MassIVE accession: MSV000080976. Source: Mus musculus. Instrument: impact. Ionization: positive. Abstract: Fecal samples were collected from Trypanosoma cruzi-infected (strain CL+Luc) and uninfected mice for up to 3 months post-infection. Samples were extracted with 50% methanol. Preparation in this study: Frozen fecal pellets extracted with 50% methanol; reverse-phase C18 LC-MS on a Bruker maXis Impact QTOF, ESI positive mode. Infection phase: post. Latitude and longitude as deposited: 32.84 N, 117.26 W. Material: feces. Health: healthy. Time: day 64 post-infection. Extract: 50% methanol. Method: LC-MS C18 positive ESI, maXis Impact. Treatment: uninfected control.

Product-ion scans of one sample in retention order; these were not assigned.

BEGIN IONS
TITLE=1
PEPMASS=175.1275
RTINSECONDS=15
60.060 3
68.055 2
70.071 100
71.055 4
71.074 5
72.085 2
84.086 3
86.067 2
98.063 3
112.091 3
113.075 9
116.076 14
130.102 24
131.102 2
141.070 2
158.095 5
159.080 2
159.101 1
END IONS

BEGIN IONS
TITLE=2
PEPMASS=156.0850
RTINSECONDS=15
81.050 14
82.058 22
83.066 41
86.997 6
93.049 34
95.065 6
105.007 3
110.075 100
111.057 6
111.078 6
END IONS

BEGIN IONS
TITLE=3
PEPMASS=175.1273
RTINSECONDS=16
60.062 3
70.071 100
71.054 3
71.073 2
72.086 1
84.085 4
86.065 1
98.066 5
105.006 2
112.089 2
113.076 17
114.060 3
116.075 10
123.017 1
130.102 18
158.094 3
159.079 4
175.124 4
END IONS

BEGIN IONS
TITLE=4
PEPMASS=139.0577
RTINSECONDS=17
66.040 5
69.051 2
81.050 9
93.049 100
94.054 11
95.065 21
96.073 5
97.044 5
110.038 2
119.037 4
120.044 2
121.044 60
122.047 4
123.060 2
137.049 9
139.055 15
END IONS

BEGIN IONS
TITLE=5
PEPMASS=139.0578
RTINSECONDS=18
66.037 7
68.050 2
81.050 6
82.056 2
93.050 100
94.052 4
95.065 10
96.072 4
97.044 3
98.007 2
110.040 2
119.039 2
121.044 53
122.046 1
123.060 3
137.050 6
139.054 16
END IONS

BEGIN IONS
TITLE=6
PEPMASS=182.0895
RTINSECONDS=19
77.044 5
91.059 100
95.054 43
103.059 5
104.112 8
105.050 11
107.053 21
109.068 5
113.012 6
118.069 8
119.053 60
123.048 47
131.023 9
136.079 71
137.082 6
147.048 9
149.034 9
162.997 6
END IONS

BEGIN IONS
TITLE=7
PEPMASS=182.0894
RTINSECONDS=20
77.044 3
91.058 100
92.061 3
95.053 38
103.058 5
104.111 5
105.049 14
107.053 18
109.068 5
118.069 9
119.053 62
120.058 4
123.048 53
131.023 12
136.079 77
137.084 8
147.047 9
149.033 9
END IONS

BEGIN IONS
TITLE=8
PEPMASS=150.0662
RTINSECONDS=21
61.017 41
68.987 16
74.030 12
82.018 12
84.049 100
85.053 12
86.997 74
87.031 10
96.991 10
100.028 15
102.059 15
104.057 11
105.007 70
110.012 13
123.018 26
128.023 29
133.036 17
146.034 18
END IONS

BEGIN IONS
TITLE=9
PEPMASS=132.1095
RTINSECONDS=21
69.076 11
70.073 3
71.001 3
72.009 3
72.089 3
84.051 4
84.085 14
86.101 100
87.034 4
87.104 7
END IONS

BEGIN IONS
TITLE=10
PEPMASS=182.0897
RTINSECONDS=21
77.043 5
84.086 3
91.059 100
92.062 6
95.054 51
103.058 4
104.112 4
105.049 14
107.053 16
118.069 7
119.053 72
120.058 3
123.048 57
131.023 7
136.080 77
137.084 5
147.048 11
149.033 6
END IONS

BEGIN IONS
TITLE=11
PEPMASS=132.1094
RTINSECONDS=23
69.076 15
70.071 6
84.086 21
85.089 3
86.101 100
87.031 2
87.105 7
105.007 4
132.109 3
END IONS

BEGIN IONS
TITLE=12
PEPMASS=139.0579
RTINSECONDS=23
66.040 3
81.050 5
82.043 2
92.030 2
93.014 2
93.049 100
94.053 8
95.065 11
96.072 1
97.044 2
110.038 9
111.041 1
119.039 13
120.042 3
121.044 57
122.047 6
137.050 19
139.054 14
END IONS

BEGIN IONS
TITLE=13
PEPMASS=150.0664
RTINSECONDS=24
61.017 100
74.028 21
84.049 65
84.086 10
85.015 8
85.052 9
86.997 30
87.031 22
96.994 7
102.059 29
103.061 9
104.055 18
105.006 30
110.037 8
123.019 16
128.024 16
133.036 35
146.033 7
END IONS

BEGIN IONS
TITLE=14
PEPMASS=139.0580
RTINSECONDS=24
66.040 4
81.049 2
82.044 3
92.029 1
93.049 100
94.051 5
95.065 13
97.044 3
110.038 10
111.044 1
119.039 12
120.024 1
120.042 3
121.044 58
122.047 3
137.049 19
139.054 11
END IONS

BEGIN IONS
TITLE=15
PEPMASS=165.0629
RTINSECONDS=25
77.045 14
84.965 19
91.059 29
95.054 100
102.974 8
103.059 15
105.049 38
110.076 8
119.024 8
119.053 27
120.058 9
120.085 16
123.047 31
124.051 6
END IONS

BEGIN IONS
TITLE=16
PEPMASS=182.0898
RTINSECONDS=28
77.044 4
91.059 100
92.062 5
95.053 41
96.057 3
103.059 4
105.049 13
107.053 16
109.068 5
118.068 8
119.053 65
120.058 5
123.048 52
124.051 4
131.023 3
136.079 72
137.083 5
147.048 9
END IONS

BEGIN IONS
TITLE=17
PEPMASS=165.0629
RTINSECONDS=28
77.043 13
84.086 6
84.965 16
91.059 38
92.063 4
94.046 4
95.054 100
96.057 5
103.058 13
105.049 64
109.069 7
110.075 5
119.053 42
120.058 4
120.085 4
123.048 43
124.052 5
147.046 7
END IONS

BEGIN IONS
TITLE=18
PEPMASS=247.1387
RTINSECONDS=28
70.071 11
72.087 38
84.050 66
84.086 31
86.101 100
102.060 14
110.075 14
112.083 8
112.115 8
113.039 14
116.074 49
130.054 17
130.092 12
131.024 10
132.108 17
133.066 10
147.018 11
148.063 12
END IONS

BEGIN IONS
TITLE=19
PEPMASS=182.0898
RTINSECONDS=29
77.044 4
91.059 100
92.062 5
95.054 44
103.058 4
105.049 11
107.053 17
109.069 5
118.070 8
119.053 63
120.056 4
123.048 49
124.052 3
131.023 3
136.080 75
137.083 7
147.048 8
165.057 3
END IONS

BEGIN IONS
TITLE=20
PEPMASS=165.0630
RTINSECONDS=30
65.044 5
67.058 3
77.043 19
84.085 3
84.964 6
91.058 35
95.054 100
96.056 4
103.059 9
105.048 42
119.053 28
120.059 6
120.087 3
121.068 3
123.048 33
124.053 3
147.049 4
149.056 3
END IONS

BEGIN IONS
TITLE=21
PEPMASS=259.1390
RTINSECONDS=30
84.050 17
84.086 100
85.089 10
86.101 41
110.075 6
114.060 4
122.099 8
130.054 31
130.090 6
131.024 4
132.106 11
142.054 6
147.081 11
149.034 9
168.105 12
170.084 17
195.116 45
213.127 28
END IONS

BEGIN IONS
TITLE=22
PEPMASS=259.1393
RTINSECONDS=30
70.070 4
84.049 18
84.085 100
85.089 5
86.101 31
110.075 8
114.059 8
130.054 32
130.092 7
131.024 6
132.107 13
142.055 7
147.080 11
149.034 6
168.105 11
170.084 11
195.116 32
213.126 31
END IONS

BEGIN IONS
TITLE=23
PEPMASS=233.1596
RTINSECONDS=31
69.075 9
72.086 5
84.050 13
84.085 11
86.101 100
87.106 6
99.096 10
100.078 5
102.061 6
110.076 22
120.068 7
121.040 5
130.091 5
131.094 5
132.107 14
146.058 6
160.064 5
231.133 4
END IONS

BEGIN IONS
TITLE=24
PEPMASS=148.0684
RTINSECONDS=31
67.060 5
82.069 6
84.049 100
84.085 98
85.054 5
86.995 8
91.059 30
118.039 5
119.054 10
123.017 5
END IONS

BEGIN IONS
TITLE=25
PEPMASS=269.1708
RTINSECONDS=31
83.066 5
84.086 5
86.101 3
93.049 7
110.039 2
110.075 100
111.079 6
119.038 4
136.066 12
137.049 73
138.050 4
139.053 3
152.062 5
156.078 4
166.102 4
178.138 7
182.083 2
223.160 4
END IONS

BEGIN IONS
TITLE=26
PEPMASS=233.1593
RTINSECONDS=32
69.073 7
70.070 15
72.085 9
84.048 9
84.086 17
86.101 100
87.103 6
97.053 6
98.980 9
100.080 12
101.083 7
102.060 7
110.076 27
129.105 12
130.053 6
130.085 8
152.075 8
160.070 7
END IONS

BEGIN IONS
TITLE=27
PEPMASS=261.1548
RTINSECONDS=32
84.049 16
84.085 57
85.090 5
86.101 100
87.103 7
102.061 4
110.077 5
114.059 3
130.054 41
130.090 6
132.106 81
133.110 3
147.080 9
148.065 6
168.107 5
170.085 4
195.117 10
213.127 7
END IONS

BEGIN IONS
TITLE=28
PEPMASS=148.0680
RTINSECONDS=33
65.044 4
82.021 5
84.049 90
84.086 100
85.052 6
85.089 13
86.997 8
91.059 26
96.995 5
100.114 4
102.053 4
105.009 13
119.052 4
123.018 5
128.024 8
130.052 5
133.037 7
146.064 5
END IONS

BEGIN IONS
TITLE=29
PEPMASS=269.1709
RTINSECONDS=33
83.065 7
84.086 5
93.049 8
110.041 3
110.075 91
111.075 4
121.071 4
123.048 3
136.066 13
137.049 100
138.053 4
150.060 4
152.061 4
153.065 3
156.080 7
166.101 4
178.137 5
223.158 6
END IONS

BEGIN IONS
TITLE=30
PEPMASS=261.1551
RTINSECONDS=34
84.049 14
84.085 55
85.088 4
86.101 100
87.102 5
102.058 4
110.074 6
130.054 36
130.092 5
132.106 64
147.080 12
147.116 7
148.064 6
195.116 9
213.126 6
215.142 5
246.092 5
254.056 6
END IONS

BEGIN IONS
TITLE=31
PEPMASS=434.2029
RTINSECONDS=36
72.086 15
127.091 30
129.105 20
130.090 18
147.116 20
169.100 100
201.072 76
240.174 25
246.129 17
266.100 16
272.145 28
289.170 19
304.119 16
323.159 47
347.160 15
374.171 18
392.180 44
416.181 27
END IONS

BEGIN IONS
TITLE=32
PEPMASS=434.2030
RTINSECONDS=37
110.076 16
127.091 34
130.089 15
147.117 15
159.062 24
169.100 100
173.093 12
201.073 82
235.061 15
240.174 13
257.200 20
272.141 18
306.131 23
323.159 29
374.174 24
392.180 37
416.182 25
417.171 13
END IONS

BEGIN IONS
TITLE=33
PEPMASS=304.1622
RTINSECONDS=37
70.069 11
72.085 26
84.050 27
84.086 19
86.101 51
102.060 19
110.076 100
116.074 13
118.090 13
124.043 20
129.105 12
133.065 12
141.070 14
143.121 43
159.082 17
183.118 16
187.110 15
205.085 13
END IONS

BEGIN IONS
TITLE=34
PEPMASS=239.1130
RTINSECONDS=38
84.086 12
86.102 7
91.059 23
107.053 7
110.075 13
118.070 6
119.052 34
123.048 24
129.107 10
130.090 10
136.080 100
137.083 9
146.065 23
147.048 15
150.058 7
162.061 9
165.058 27
182.085 9
END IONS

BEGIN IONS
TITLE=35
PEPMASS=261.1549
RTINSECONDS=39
69.076 5
70.070 4
84.049 19
84.086 45
86.101 100
87.104 4
102.059 12
110.076 10
129.105 6
130.054 18
130.090 12
148.064 20
161.033 4
170.086 4
195.116 5
213.125 7
246.089 9
254.058 8
END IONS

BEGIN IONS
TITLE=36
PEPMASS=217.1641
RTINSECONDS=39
70.071 23
72.086 100
74.067 6
84.050 7
84.087 27
86.100 6
110.073 13
116.073 22
119.024 7
120.085 6
124.027 8
130.054 8
130.089 17
147.018 7
147.116 11
161.035 6
162.997 6
211.018 6
END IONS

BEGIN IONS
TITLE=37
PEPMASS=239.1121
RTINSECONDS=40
70.071 7
84.086 17
86.102 10
91.059 21
110.074 10
119.053 32
123.047 24
129.108 5
130.091 10
136.080 100
137.082 8
146.064 13
147.048 12
147.116 6
150.056 5
162.057 5
165.058 23
179.059 5
END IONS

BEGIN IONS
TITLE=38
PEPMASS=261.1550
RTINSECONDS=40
84.049 19
84.086 33
86.101 100
87.103 3
102.058 10
110.076 11
129.107 9
130.053 17
130.091 13
136.080 3
142.055 5
147.079 3
148.064 17
168.105 6
195.117 5
213.122 7
246.088 5
254.058 4
END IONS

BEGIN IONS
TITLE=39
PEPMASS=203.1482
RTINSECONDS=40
69.075 9
70.071 8
72.086 4
80.058 4
83.066 5
84.086 14
86.101 100
91.056 4
103.057 11
107.055 4
110.075 14
120.084 15
129.049 4
129.108 7
130.094 6
136.075 4
146.066 5
166.123 4
END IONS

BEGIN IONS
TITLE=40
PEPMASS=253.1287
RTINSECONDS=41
84.049 13
84.086 29
91.059 17
103.058 12
110.076 34
119.055 12
120.084 63
123.048 24
129.105 23
130.090 12
136.079 100
137.049 19
141.106 11
147.045 11
149.075 12
165.058 35
175.123 11
182.085 17
END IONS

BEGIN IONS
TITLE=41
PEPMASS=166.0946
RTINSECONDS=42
77.043 3
79.059 4
91.059 7
93.074 6
95.053 4
102.051 1
103.058 73
104.061 6
105.049 10
107.054 2
118.069 2
119.077 2
120.085 100
121.088 8
END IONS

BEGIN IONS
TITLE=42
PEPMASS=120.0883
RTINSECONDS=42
77.044 32
78.049 3
91.059 53
92.062 4
95.054 36
102.049 7
103.059 100
104.062 12
105.049 62
106.051 7
118.069 10
END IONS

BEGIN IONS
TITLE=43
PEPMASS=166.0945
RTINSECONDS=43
77.043 5
79.059 5
91.059 8
93.074 7
95.053 5
102.050 1
103.058 75
104.062 6
105.049 11
107.053 2
118.069 2
119.076 2
120.085 100
121.088 8
END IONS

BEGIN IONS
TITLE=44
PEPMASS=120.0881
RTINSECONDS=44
65.045 3
77.044 37
78.047 1
91.059 49
92.062 3
93.072 2
95.053 29
96.057 2
102.050 8
103.058 100
104.061 10
105.049 68
106.051 6
118.070 10
END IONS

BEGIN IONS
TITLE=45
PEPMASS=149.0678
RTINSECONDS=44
72.085 3
77.043 6
79.058 6
84.049 28
84.085 25
85.033 3
85.053 3
91.058 3
95.053 14
96.057 3
103.059 25
105.008 3
105.049 31
107.053 100
108.057 9
112.115 3
123.017 3
146.034 3
END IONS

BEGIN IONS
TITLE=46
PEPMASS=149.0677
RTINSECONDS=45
72.086 6
77.044 12
79.059 5
84.049 27
84.086 19
85.053 4
86.998 4
91.059 6
93.073 3
95.053 13
103.058 16
105.006 4
105.049 29
107.028 3
107.053 100
108.057 14
112.119 4
121.067 4
END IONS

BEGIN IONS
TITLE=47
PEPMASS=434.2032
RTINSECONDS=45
120.084 13
127.090 31
137.049 43
159.062 15
169.101 100
170.103 14
201.073 67
235.059 19
240.173 16
257.199 21
272.146 20
289.171 17
306.133 23
323.160 40
374.171 15
392.180 44
416.182 22
417.173 16
END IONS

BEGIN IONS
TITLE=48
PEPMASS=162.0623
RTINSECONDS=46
79.055 7
89.044 14
91.059 15
93.075 6
95.052 10
103.058 69
104.056 7
105.047 24
107.055 8
115.057 6
116.053 33
117.060 7
120.085 100
121.086 6
133.055 10
134.063 28
144.048 15
159.036 6
END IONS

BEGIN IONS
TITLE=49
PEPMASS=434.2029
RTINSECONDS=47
72.086 12
120.085 11
127.091 37
137.049 20
159.063 13
169.101 100
201.072 71
235.061 22
240.173 17
257.200 22
272.146 18
289.171 11
304.116 11
306.132 24
323.160 34
374.170 16
392.181 40
416.181 24
END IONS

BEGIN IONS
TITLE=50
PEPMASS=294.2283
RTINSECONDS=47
72.086 7
84.086 12
107.053 37
112.116 4
120.085 20
123.048 3
130.053 8
136.080 10
147.081 6
149.064 10
166.090 3
196.048 4
206.121 100
207.124 10
222.028 8
250.022 4
264.039 3
277.194 13
END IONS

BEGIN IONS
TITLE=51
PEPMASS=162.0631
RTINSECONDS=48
79.059 7
89.043 13
91.059 14
93.075 8
103.059 100
104.053 6
105.050 24
106.069 7
107.054 18
115.057 7
116.053 38
117.057 15
120.084 82
133.056 9
134.063 31
143.074 6
144.051 12
162.060 18
END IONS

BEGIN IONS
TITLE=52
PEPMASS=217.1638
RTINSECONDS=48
70.071 11
72.086 100
73.086 5
84.049 3
84.086 6
86.102 11
103.059 4
110.074 3
116.075 28
118.090 4
120.085 3
125.074 3
156.077 2
202.103 3
END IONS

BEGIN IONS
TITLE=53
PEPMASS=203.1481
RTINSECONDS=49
84.085 11
86.102 100
110.076 8
120.087 7
132.106 35
140.073 5
END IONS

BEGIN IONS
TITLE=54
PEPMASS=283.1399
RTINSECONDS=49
74.067 6
84.087 8
86.102 6
103.058 8
110.075 12
120.085 100
121.086 11
123.047 8
136.079 39
144.083 6
146.064 17
152.061 7
159.094 5
162.060 8
165.060 17
182.085 10
187.113 7
188.075 12
END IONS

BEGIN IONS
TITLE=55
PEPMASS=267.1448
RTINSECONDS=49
84.085 5
91.058 3
103.058 10
110.075 7
120.048 5
120.085 100
121.087 7
122.076 5
123.049 5
130.090 4
135.034 3
136.081 6
137.049 17
147.118 4
152.060 18
166.089 4
176.018 3
198.018 3
END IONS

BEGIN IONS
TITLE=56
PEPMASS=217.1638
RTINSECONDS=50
70.071 14
71.074 2
72.086 100
73.090 3
84.082 3
86.101 12
103.058 3
110.075 3
116.075 26
120.085 5
125.077 2
130.090 2
132.106 5
173.131 2
END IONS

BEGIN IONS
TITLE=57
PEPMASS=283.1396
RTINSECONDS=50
74.064 10
84.085 9
91.059 6
103.058 7
118.070 5
120.084 100
121.088 10
123.048 12
134.102 6
136.079 43
144.083 8
146.063 20
147.047 8
165.058 18
174.097 6
182.084 15
187.110 7
188.074 26
END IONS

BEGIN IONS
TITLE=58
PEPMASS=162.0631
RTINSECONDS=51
77.045 8
89.043 23
91.060 13
93.073 5
95.053 10
102.052 5
103.058 100
104.057 4
105.049 15
107.054 13
116.052 15
117.043 4
117.059 7
120.085 92
133.061 6
134.062 11
144.049 17
162.059 14
END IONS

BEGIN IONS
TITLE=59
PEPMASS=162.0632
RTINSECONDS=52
77.044 7
79.058 6
89.040 3
91.059 12
93.072 5
95.054 9
102.051 4
103.059 69
104.054 4
105.048 16
106.049 3
116.054 13
118.067 7
119.076 4
120.085 100
122.038 3
134.063 7
144.057 4
END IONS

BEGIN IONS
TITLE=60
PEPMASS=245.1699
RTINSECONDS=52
70.071 12
72.085 15
84.049 13
84.085 14
86.102 20
98.029 10
103.060 9
110.028 8
110.078 17
116.076 15
120.085 100
127.055 12
129.105 10
130.089 17
141.108 17
158.097 22
166.090 20
175.123 20
END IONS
